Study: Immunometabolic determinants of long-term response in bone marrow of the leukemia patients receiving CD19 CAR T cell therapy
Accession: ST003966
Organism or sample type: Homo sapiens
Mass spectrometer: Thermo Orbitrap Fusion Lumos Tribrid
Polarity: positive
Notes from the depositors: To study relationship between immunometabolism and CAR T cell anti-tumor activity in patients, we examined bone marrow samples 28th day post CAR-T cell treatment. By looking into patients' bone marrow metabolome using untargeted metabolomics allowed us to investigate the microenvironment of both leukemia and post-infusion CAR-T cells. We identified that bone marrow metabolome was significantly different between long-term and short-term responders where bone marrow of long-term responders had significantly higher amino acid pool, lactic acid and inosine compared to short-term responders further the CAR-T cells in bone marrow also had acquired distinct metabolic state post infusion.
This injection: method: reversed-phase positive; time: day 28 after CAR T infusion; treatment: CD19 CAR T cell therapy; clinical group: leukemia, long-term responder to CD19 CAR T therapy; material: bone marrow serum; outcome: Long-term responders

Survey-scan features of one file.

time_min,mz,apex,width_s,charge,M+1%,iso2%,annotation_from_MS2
9.03,421.3174,1.3e7,3,1,25,-,
9.03,398.2413,8.7e6,2,1,21,-,
9.05,398.3265,6.4e6,3,1,26,-,C23H44NO4+
9.06,327.0083,6.6e6,3,1,8,101,
9.14,448.3421,7.3e6,2,1,30,-,CAR 20:4; C27H45NO4 [M+H]+
9.16,424.3423,5.2e7,3,1,27,4,C25H46NO4+
9.23,112.0179,5.5e6,6,-,-,-,
9.24,415.2117,5.0e7,2,1,26,4,
9.24,460.2694,1.7e7,2,1,27,5,C26H38NO6+
9.24,432.2381,1.4e7,2,1,27,4,
9.24,437.1935,1.1e7,2,1,27,5,
9.31,400.3422,2.9e7,2,1,24,-,C23H46NO4+
9.32,372.3472,6.0e6,2,1,26,-,C22H46NO3+
9.38,426.3579,9.8e7,2,1,27,4,C25H48NO4+
9.41,660.4892,5.4e6,8,1,34,8,
9.45,112.0179,8.2e6,13,-,-,-,
9.48,357.2788,1.4e7,3,1,25,-,
9.49,573.4084,5.5e6,8,2,55,-,
9.53,806.5825,6.2e6,8,1,47,15,
9.53,551.3954,5.9e6,8,2,67,-,
9.57,762.5572,7.0e6,7,1,38,11,
9.57,529.3821,6.0e6,8,2,58,-,
9.58,507.3689,7.2e6,7,2,51,-,
9.61,718.5310,7.0e6,7,1,45,10,
9.61,624.4423,6.0e6,7,2,63,-,
9.62,485.3558,6.1e6,7,2,52,-,
9.63,428.3735,1.1e7,2,1,26,-,
9.66,602.4292,6.6e6,8,2,70,-,
9.67,112.0179,1.2e7,18,-,-,-,
9.67,580.4162,7.7e6,8,2,67,-,
9.67,674.5048,6.6e6,7,1,36,11,
9.67,463.3429,5.9e6,7,2,42,-,
9.71,675.4761,6.0e6,7,2,72,-,
9.72,558.4029,9.8e6,7,2,53,-,
9.72,542.3242,8.7e6,3,1,29,-,LPC 20:5; C28H48NO7P [M+H]+
9.75,536.3900,9.7e6,7,2,61,-,
9.75,653.4634,6.9e6,7,2,65,-,
9.76,820.5989,7.0e6,7,1,46,11,
9.78,112.0179,1.1e7,7,-,-,-,
9.78,431.3157,6.1e6,2,1,31,-,C27H42O4 [M+H]+
9.80,526.2928,2.9e7,2,1,33,6,LPE 22:6; C27H44NO7P [M+H]+
9.80,514.3767,7.8e6,8,2,64,-,
9.80,776.5726,7.4e6,7,1,39,11,
9.80,631.4501,6.7e6,7,2,74,-,
9.81,468.3084,1.7e7,4,1,26,4,LPC 14:0; C22H46NO7P [M+H]+
9.83,112.0178,1.3e7,2,-,-,-,
9.83,116.9619,6.0e6,10,-,-,-,
9.84,609.4369,8.0e6,8,-,-,-,
9.84,492.3637,6.8e6,7,2,54,-,
9.85,502.2929,4.0e7,2,1,28,5,
9.86,587.4241,8.1e6,8,2,64,-,
9.87,112.0179,1.2e7,6,-,-,-,
9.88,732.5470,5.5e6,7,1,44,12,
9.89,478.2927,3.8e7,2,1,24,3,
9.90,116.9619,6.8e6,7,-,-,-,
9.90,682.4840,5.9e6,8,2,73,-,
9.92,100.5111,1.1e7,2,-,-,-,
9.93,565.4108,8.0e6,7,2,68,-,
9.93,660.4711,6.6e6,7,2,75,-,
9.94,543.3978,9.2e6,6,2,52,-,
9.95,638.4580,6.6e6,8,-,-,-,
9.99,140.9857,1.1e7,32,-,-,-,
10.00,494.3242,3.2e7,6,1,27,-,
10.00,616.4448,6.8e6,6,2,66,-,
10.01,521.3845,6.4e6,7,2,55,-,
10.02,112.0179,1.6e7,10,-,-,-,
10.04,100.5111,1.5e7,2,-,-,-,
10.04,594.4318,6.2e6,8,2,58,-,
10.05,568.3396,3.6e7,4,1,32,7,LPC 22:6; C30H50NO7P [M+H]+
10.05,444.3085,1.7e7,3,1,22,4,
10.06,399.2507,4.1e8,3,1,21,3,C18H40O7P+
10.06,421.2328,3.1e7,3,1,20,2,C18H39NaO7P+
10.06,299.1621,1.7e7,3,1,12,-,
10.06,116.9619,7.1e6,5,-,-,-,
10.07,291.2532,8.6e7,3,1,16,2,
10.07,335.2793,5.6e7,3,1,18,2,
10.07,308.2798,4.2e7,3,1,19,3,C16H38NO4+
10.07,352.3058,3.9e7,3,1,21,3,C18H42NO5+
10.07,313.2352,3.7e7,3,1,17,-,
10.07,357.2612,1.8e7,3,1,19,-,
10.07,100.5099,1.5e7,13,-,-,-,
10.07,336.3109,1.2e7,3,1,18,-,
10.07,380.3371,1.1e7,3,1,20,-,
10.15,100.5099,1.7e7,11,-,-,-,
10.16,544.3397,1.8e8,4,1,32,6,LPC 20:4; C28H50NO7P [M+H]+
10.16,112.0184,1.5e7,3,-,-,-,
10.16,301.1331,1.2e7,4,2,52,-,
10.16,300.6337,1.2e7,5,-,-,-,
10.19,322.2953,9.7e6,5,1,19,-,C17H40NO4+
10.19,327.2506,6.1e6,5,1,19,-,
10.20,454.2928,2.2e7,3,1,25,4,LPE 16:0; C21H44NO7P [M+H]+
10.20,305.2689,1.4e7,5,1,20,-,
10.20,350.3264,5.6e6,5,1,18,-,
10.24,116.9619,8.1e6,19,-,-,-,
10.29,577.2579,9.7e6,6,1,38,6,
10.30,520.3396,3.7e8,5,1,29,5,
10.30,289.1330,2.0e7,6,2,41,-,
10.30,758.5689,1.6e7,87,1,43,-,PC 34:2; C42H80NO8P [M+H]+
10.30,542.3216,1.2e7,4,1,35,-,
10.30,548.7994,1.0e7,4,2,73,-,
